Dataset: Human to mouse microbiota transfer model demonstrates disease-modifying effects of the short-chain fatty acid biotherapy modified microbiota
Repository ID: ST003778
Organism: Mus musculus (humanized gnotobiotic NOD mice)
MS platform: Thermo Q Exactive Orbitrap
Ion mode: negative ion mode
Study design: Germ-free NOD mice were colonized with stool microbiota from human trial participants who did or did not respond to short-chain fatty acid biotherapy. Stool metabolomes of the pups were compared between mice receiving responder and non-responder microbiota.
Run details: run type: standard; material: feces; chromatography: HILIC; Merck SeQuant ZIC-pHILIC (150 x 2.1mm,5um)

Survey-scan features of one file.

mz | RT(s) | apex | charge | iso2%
300.0439 | 290 | 6.1e5 | 1 | -
194.0796 | 290 | 6.1e5 | 1 | -
212.0903 | 290 | 4.4e5 | - | -
367.1845 | 290 | 2.9e5 | - | -
130.0838 | 290 | 2.4e5 | - | -
172.0978 | 291 | 5.2e7 | 1 | 1
234.0721 | 291 | 5.6e5 | 1 | -
256.0799 | 291 | 5.2e5 | - | -
128.1080 | 292 | 2.9e5 | - | -
340.0362 | 293 | 4.4e5 | 1 | -
172.0733 | 293 | 2.7e5 | - | -
302.1299 | 294 | 3.0e5 | - | -
406.0076 | 294 | 2.9e5 | 1 | -
149.0607 | 296 | 1.1e6 | 1 | -
182.0458 | 296 | 5.2e5 | 1 | -
94.9805 | 297 | 1.7e6 | - | -
189.0767 | 297 | 1.2e6 | 1 | -
294.9035 | 298 | 5.5e5 | - | -
99.0086 | 298 | 5.1e5 | - | -
312.9142 | 298 | 2.6e5 | - | -
334.8959 | 298 | 5.3e5 | - | -
206.9498 | 298 | 5.0e5 | - | -
228.9316 | 299 | 8.9e5 | - | -
299.0561 | 299 | 4.5e5 | - | -
400.8674 | 299 | 4.3e5 | - | -
140.9781 | 299 | 3.1e5 | - | -
130.0559 | 299 | 3.1e5 | - | -
178.0509 | 302 | 8.7e5 | 1 | -
107.0501 | 302 | 4.4e5 | - | -
183.1024 | 302 | 3.3e5 | - | -
130.0661 | 303 | 3.6e7 | - | -
214.0720 | 303 | 6.1e6 | 1 | 1
112.9855 | 303 | 5.6e6 | 1 | -
152.0716 | 303 | 2.5e6 | 1 | -
157.0505 | 303 | 1.1e6 | 1 | -
106.0410 | 303 | 8.1e5 | - | -
157.0869 | 303 | 6.6e5 | - | -
219.0509 | 303 | 5.7e5 | - | -
109.0406 | 303 | 4.0e5 | - | -
560.2125 | 303 | 3.3e5 | - | -
220.0617 | 303 | 2.6e5 | - | -
159.0664 | 303 | 2.6e5 | - | -
173.1180 | 303 | 2.2e5 | - | -
345.1340 | 304 | 9.8e7 | 1 | 2
691.2756 | 304 | 3.9e6 | 1 | 14
367.1158 | 304 | 2.7e6 | 1 | -
347.1481 | 304 | 2.4e6 | 1 | 3
143.0859 | 304 | 1.8e6 | 1 | -
221.1332 | 304 | 1.8e6 | 1 | -
223.0975 | 304 | 1.4e6 | 1 | -
408.1310 | 304 | 1.2e6 | 1 | -
239.1438 | 304 | 9.5e5 | 1 | -
407.1086 | 304 | 8.6e5 | - | -
143.0713 | 304 | 6.2e5 | - | -
429.1170 | 304 | 6.0e5 | - | -
298.1897 | 304 | 5.8e5 | 2 | -
713.2578 | 304 | 5.5e5 | 1 | -
231.1137 | 304 | 5.2e5 | 1 | -
381.1109 | 304 | 4.4e5 | - | -
411.1054 | 304 | 3.6e5 | - | -
735.2384 | 304 | 3.1e5 | 1 | -
597.3857 | 304 | 2.7e5 | 1 | -
430.1143 | 304 | 2.6e5 | - | -
86.2841 | 304 | 2.3e5 | - | -
283.1340 | 304 | 2.1e5 | - | -
187.0876 | 305 | 1.4e6 | 1 | -
473.0804 | 305 | 6.6e5 | 1 | -
451.0992 | 305 | 5.7e5 | 1 | -
130.0763 | 305 | 3.7e5 | - | -
130.0500 | 305 | 3.0e5 | - | -
85.0657 | 305 | 2.6e5 | - | -
93.0344 | 306 | 4.3e5 | - | -
345.0643 | 306 | 2.9e5 | - | -
513.0721 | 306 | 2.2e5 | - | -
579.0441 | 307 | 2.2e5 | - | -
177.0556 | 308 | 3.1e5 | - | -
131.0711 | 309 | 1.9e7 | 1 | 1
120.9011 | 310 | 4.0e5 | - | -
162.8939 | 311 | 4.7e5 | - | -
265.1054 | 312 | 1.0e6 | - | -
93.0345 | 312 | 8.1e5 | 1 | -
371.2183 | 312 | 4.3e5 | - | -
115.0764 | 313 | 2.2e7 | 1 | -
160.8968 | 313 | 4.7e5 | - | -
202.1097 | 314 | 1.2e7 | 1 | 1
160.0767 | 314 | 5.4e6 | 1 | -
144.0454 | 314 | 1.8e6 | 1 | -
91.0219 | 315 | 5.6e5 | - | -
96.9697 | 315 | 3.0e5 | - | -
134.0472 | 315 | 2.1e5 | - | -
118.9040 | 316 | 1.1e6 | - | -
116.9070 | 316 | 1.1e6 | - | -
222.8973 | 317 | 2.3e5 | - | -
269.0454 | 319 | 7.6e5 | - | -
224.8943 | 319 | 2.7e5 | - | -
111.0451 | 320 | 4.5e6 | 1 | -
129.0557 | 320 | 3.7e5 | - | -
137.0244 | 320 | 2.5e5 | - | -
145.0770 | 323 | 1.5e7 | 1 | 1
106.0410 | 326 | 8.9e5 | - | -
92.0216 | 329 | 2.3e5 | - | -
146.9659 | 332 | 3.4e5 | - | -
135.0563 | 334 | 1.9e7 | 1 | -
92.0216 | 334 | 3.5e5 | - | -
135.0456 | 337 | 2.2e5 | - | -
92.0216 | 339 | 4.5e5 | - | -
211.0512 | 340 | 3.2e5 | - | -
209.0930 | 342 | 3.4e5 | - | -
106.0410 | 343 | 5.8e5 | - | -
91.0220 | 344 | 9.6e6 | 1 | 4
92.0216 | 344 | 5.2e5 | 1 | -
214.0720 | 351 | 4.5e5 | - | -
108.0454 | 357 | 4.4e5 | 1 | -
211.0247 | 359 | 2.2e5 | 1 | -
96.9697 | 365 | 2.1e5 | - | -
106.0410 | 372 | 8.5e5 | - | -
96.9696 | 376 | 2.2e5 | - | -
115.0764 | 382 | 2.6e6 | 1 | -
345.1341 | 390 | 5.2e6 | 1 | -
367.1160 | 390 | 3.0e5 | 1 | -
515.3277 | 391 | 6.1e5 | 1 | -
740.4975 | 396 | 5.2e5 | 1 | -
678.4993 | 397 | 3.5e5 | - | -
116.9344 | 397 | 2.2e5 | - | -
162.0784 | 398 | 5.2e6 | 1 | -
106.0410 | 398 | 7.1e5 | - | -
107.0362 | 398 | 2.1e5 | - | -
739.4973 | 399 | 8.2e5 | - | -
214.0720 | 400 | 8.0e5 | 1 | -
159.0662 | 401 | 3.2e5 | - | -
101.0607 | 402 | 1.8e7 | 1 | 1
451.3285 | 402 | 2.0e6 | 1 | 7
183.0297 | 402 | 1.2e6 | - | -
513.3288 | 402 | 1.1e6 | - | -
137.0393 | 402 | 2.9e5 | - | -
361.1294 | 402 | 2.6e5 | - | -
153.0304 | 403 | 2.3e6 | 1 | -
225.1607 | 403 | 1.4e6 | 1 | -
220.1203 | 403 | 2.1e5 | - | -
121.0294 | 404 | 6.6e7 | 1 | -
160.0402 | 404 | 5.2e7 | 1 | 1
116.0505 | 404 | 1.5e7 | 1 | -
236.1053 | 404 | 2.4e5 | - | -
154.0872 | 404 | 2.2e5 | - | -
137.0243 | 404 | 9.0e7 | 1 | 1
136.0165 | 404 | 4.9e5 | - | -
94.9805 | 405 | 1.9e6 | - | -
144.0453 | 405 | 8.8e5 | - | -
285.0733 | 405 | 8.0e5 | - | -
129.0557 | 406 | 3.9e5 | - | -
307.0223 | 406 | 2.2e5 | - | -
133.0869 | 407 | 7.2e5 | - | -
287.0457 | 410 | 2.9e6 | - | -
142.0164 | 410 | 1.3e6 | - | -
106.0410 | 410 | 1.2e6 | - | -
133.0296 | 410 | 9.7e5 | - | -
142.5182 | 410 | 3.2e5 | - | -
244.9057 | 410 | 2.8e5 | - | -
283.0245 | 411 | 3.4e5 | - | -
321.0164 | 412 | 3.1e5 | 1 | 44
369.0011 | 412 | 2.6e5 | - | -
285.0400 | 413 | 1.2e8 | 1 | -
571.0877 | 413 | 5.1e6 | 1 | 8
348.0358 | 413 | 3.6e6 | 1 | -
284.0322 | 413 | 4.3e5 | - | -
285.0146 | 415 | 1.0e6 | - | -
106.0410 | 415 | 7.0e5 | - | -
288.0485 | 415 | 3.1e5 | - | -
109.0406 | 415 | 2.8e5 | - | -
145.0505 | 417 | 5.4e6 | 1 | -
284.9976 | 422 | 4.3e5 | - | -
285.0932 | 423 | 3.5e5 | - | -
177.0422 | 423 | 2.3e5 | - | -
188.0715 | 424 | 2.3e7 | 1 | 1
106.0409 | 424 | 5.3e5 | - | -
210.0537 | 424 | 3.1e5 | - | -
285.0667 | 425 | 2.7e5 | - | -
191.0923 | 427 | 2.1e5 | - | -
131.0350 | 428 | 2.8e5 | - | -
176.0385 | 428 | 3.2e6 | - | -
124.9913 | 434 | 2.1e5 | - | -
106.0410 | 436 | 5.3e5 | - | -
87.0450 | 439 | 4.4e5 | - | -
273.0767 | 447 | 3.4e5 | 1 | -
87.0450 | 448 | 9.5e5 | - | -
193.0505 | 449 | 6.9e6 | 1 | 1
301.0353 | 451 | 9.4e5 | 1 | -
134.0372 | 451 | 2.8e5 | - | -
186.0559 | 452 | 3.4e7 | 1 | 1
142.0661 | 453 | 3.7e6 | 1 | -
106.0410 | 455 | 2.2e5 | - | -
137.0352 | 456 | 3.0e5 | - | -
186.0277 | 456 | 2.2e5 | - | -
96.9697 | 461 | 3.1e5 | - | -
163.0513 | 463 | 2.9e5 | - | -
116.9595 | 463 | 2.3e5 | - | -
163.0156 | 464 | 2.5e5 | - | -
163.0399 | 466 | 4.8e7 | 1 | 1
119.0501 | 467 | 6.7e6 | 1 | -
310.8774 | 467 | 3.5e5 | - | -
